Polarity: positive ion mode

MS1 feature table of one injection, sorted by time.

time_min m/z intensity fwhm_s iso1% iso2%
15.22 101.011 3.8e1 38 - -
15.22 580.588 2.4e1 6 - -
15.22 576.537 1.9e1 9 - -
15.22 467.286 1.7e1 6 - -
15.22 511.500 1.7e1 5 - -
15.22 526.541 1.7e1 5 - -
15.22 182.188 1.4e1 4 - -
15.22 136.023 8.1e0 6 - -
15.23 110.020 3.9e1 25 - -
15.23 453.788 3.7e1 9 30 -
15.23 606.593 2.5e1 13 - -
15.23 524.508 2.4e1 6 - -
15.23 100.962 2.1e1 13 - -
15.23 559.433 1.3e1 5 - -
15.24 308.293 1.6e1 5 - -
15.24 157.089 6.4e0 4 - -
15.25 114.017 3.1e1 30 - -
15.25 286.913 2.5e1 5 - -
15.25 154.975 2.0e1 6 - -
15.25 593.601 1.7e1 3 - -
15.25 111.280 1.4e1 3 - -
15.25 686.650 1.2e1 5 - -
15.25 101.510 4.4e1 28 - -
15.25 589.247 2.7e1 5 - -
15.25 580.581 2.6e1 3 - -
15.26 552.543 2.6e1 3 - -
15.26 592.576 2.4e1 9 - -
15.26 594.612 2.1e1 11 - -
15.26 633.447 1.5e1 4 - -
15.26 927.229 1.2e1 5 - -
15.26 678.713 1.0e1 8 - -
15.27 510.495 2.3e1 4 - -
15.27 156.992 2.1e1 11 - -
15.27 244.896 2.1e1 6 - -
15.27 508.491 1.9e1 7 - -
15.27 137.971 1.7e1 3 - -
15.28 142.995 3.6e1 6 - -
15.28 146.984 2.9e1 12 - -
15.29 138.980 3.6e1 8 - -
15.29 799.517 1.7e1 4 - -
15.29 182.195 1.2e1 7 - -
15.29 470.481 1.2e1 7 - -
15.30 371.106 4.8e1 5 - -
15.30 560.144 2.6e1 3 - -
15.30 584.482 2.0e1 6 - -
15.30 480.455 1.4e1 5 - -
15.30 615.562 9.1e0 5 - -
15.31 592.261 2.9e1 4 - -
15.31 167.991 1.7e1 9 - -
15.31 546.503 1.3e1 4 - -
15.31 468.449 1.3e1 5 - -
15.31 539.195 1.2e1 5 - -
15.31 111.975 1.2e1 4 - -
15.31 207.022 1.0e1 3 - -
15.31 147.937 5.9e0 4 - -
15.31 559.140 4.1e1 5 - -
15.31 526.532 2.8e1 8 - -
15.31 608.612 2.6e1 6 - -
15.31 582.595 1.7e1 4 - -
15.31 102.509 1.6e1 7 - -
15.31 484.484 1.2e1 3 - -
15.32 338.352 2.5e1 4 - -
15.32 543.206 1.2e1 6 - -
15.32 111.280 1.1e1 6 - -
15.32 533.485 1.0e1 3 - -
15.33 117.964 2.6e1 6 - -
15.33 540.556 2.3e1 3 - -
15.33 715.194 1.7e1 10 - -
15.33 178.990 1.6e1 9 - -
15.33 616.569 1.4e1 4 - -
15.33 611.631 9.1e0 4 - -
15.33 535.532 9.1e0 6 - -
15.34 598.502 1.4e1 5 - -
15.34 581.590 1.0e1 3 - -
15.34 468.470 9.1e0 7 - -
15.35 634.619 2.2e1 4 - -
15.35 568.591 1.8e1 3 - -
15.35 593.586 1.2e1 3 - -
15.35 623.631 1.1e1 4 - -
15.36 314.278 1.2e1 6 - -
15.36 536.522 3.2e1 11 - -
15.36 590.567 2.5e1 5 - -
15.36 618.611 2.3e1 4 - -
15.36 125.977 1.4e1 6 - -
15.36 413.262 1.0e1 5 - -
15.36 109.515 9.1e0 10 - -
15.36 105.961 9.0e0 6 - -
15.36 483.489 6.1e0 4 - -
15.37 550.534 3.7e1 15 - -
15.37 512.518 2.4e1 8 - -
15.37 457.356 1.9e1 3 - -
15.38 562.544 3.2e1 12 - -
15.38 453.780 2.6e1 3 - -
15.38 317.290 2.5e1 4 - -
15.38 594.595 2.5e1 4 - -
15.38 167.987 1.4e1 4 - -
15.38 549.515 1.1e1 3 - -
15.38 515.389 1.0e1 4 - -
15.39 142.989 3.1e1 3 - -
15.39 580.577 3.1e1 6 - -
15.39 524.523 2.8e1 5 - -
15.39 508.491 2.4e1 4 - -
15.39 688.688 1.4e1 4 - -
15.39 572.512 1.3e1 4 - -
15.40 622.625 2.9e1 3 - -
15.40 158.961 1.9e1 3 - -
15.40 605.587 1.5e1 5 - -
15.40 102.506 1.2e1 4 - -
15.40 795.592 7.0e0 3 - -
15.41 547.507 1.9e1 4 - -
15.41 465.282 1.0e1 4 - -
15.41 554.428 7.6e0 5 - -
15.41 304.898 7.1e0 5 - -
15.42 562.526 4.2e1 5 - -
15.42 564.551 3.3e1 7 - -
15.42 494.811 2.2e1 5 - -
15.42 630.590 1.8e1 10 - -
15.42 103.957 1.4e1 4 - -
15.42 185.986 1.3e1 4 - -
15.42 609.622 1.9e1 3 - -
15.42 650.653 1.9e1 5 - -
15.43 494.459 1.8e1 3 - -
15.44 142.992 3.7e1 8 - -
15.44 524.512 3.4e1 14 - -
15.44 510.507 2.1e1 3 - -
15.44 662.660 1.6e1 5 - -
15.44 273.162 9.6e0 5 - -
15.45 141.956 3.2e1 9 - -
15.45 548.513 2.8e1 5 - -
15.45 588.550 2.0e1 4 - -
15.45 715.218 1.9e1 4 - -
15.45 482.471 1.7e1 3 - -
15.45 285.917 1.5e1 4 - -
15.45 563.535 1.5e1 4 - -
15.45 484.497 1.4e1 3 - -
15.45 523.513 1.3e1 3 - -
15.45 675.650 9.1e0 8 - -
15.45 666.571 6.1e0 5 - -
15.46 578.572 3.5e1 7 - -
15.46 338.351 2.8e1 6 - -
15.46 636.651 2.0e1 4 - -
15.46 117.965 1.5e1 5 - -
15.46 627.564 1.0e1 4 - -
15.46 124.968 8.1e0 6 - -
15.47 540.554 3.3e1 5 - -
15.47 286.910 2.0e1 5 - -
15.47 595.578 1.6e1 5 - -
15.47 113.521 9.1e0 3 - -
15.47 282.905 9.0e0 6 - -
15.47 554.567 3.1e1 6 - -
15.47 507.266 2.7e1 13 - -
15.47 604.583 2.5e1 5 - -
15.47 634.627 2.3e1 5 - -
15.47 622.623 2.2e1 4 - -
15.47 568.584 2.0e1 5 - -
15.47 494.479 1.4e1 3 - -
15.47 487.350 8.1e0 7 - -
15.48 566.572 3.5e1 11 - -
15.48 113.966 1.7e1 21 - -
15.48 670.605 1.1e1 3 - -
15.48 663.465 9.1e0 3 - -
15.49 594.600 3.4e1 6 - -
15.49 145.956 3.3e1 3 - -
15.49 217.108 9.9e0 3 - -
15.49 111.278 8.1e0 4 - -
15.49 306.895 6.1e0 5 - -
15.50 114.020 2.0e1 3 - -
15.50 483.475 1.1e1 5 - -
15.51 186.984 4.5e1 5 - -
15.51 539.542 1.6e1 7 - -
15.51 506.467 1.6e1 4 - -
15.51 149.022 1.2e1 8 - -
15.51 611.622 1.2e1 3 - -
15.51 569.578 9.1e0 6 - -
15.52 604.572 2.9e1 6 - -
15.52 619.618 1.7e1 6 - -
15.52 541.560 1.4e1 7 - -
15.52 597.613 1.0e1 5 - -
15.53 578.561 3.2e1 3 - -
15.53 632.599 1.7e1 2 - -
15.53 137.969 1.6e1 5 - -
15.53 337.275 8.1e0 7 - -
15.53 522.517 2.9e1 7 - -
15.53 620.615 2.7e1 6 - -
15.53 616.597 2.7e1 6 - -
15.53 526.433 7.1e0 5 - -
15.53 110.917 6.6e0 4 - -
15.54 284.915 3.8e1 7 - -
15.54 114.015 2.2e1 5 - -
15.54 577.557 1.9e1 5 - -
15.54 579.575 1.8e1 4 - -
15.54 605.569 1.4e1 4 - -
15.55 566.565 4.1e1 5 - -
15.55 494.812 2.4e1 8 - -
15.55 494.471 2.1e1 6 - -
15.55 593.284 1.5e1 8 - -
15.55 497.484 1.1e1 9 - -
15.55 514.535 9.1e0 4 - -
15.56 538.534 3.8e1 6 - -
15.56 100.959 2.2e1 7 - -
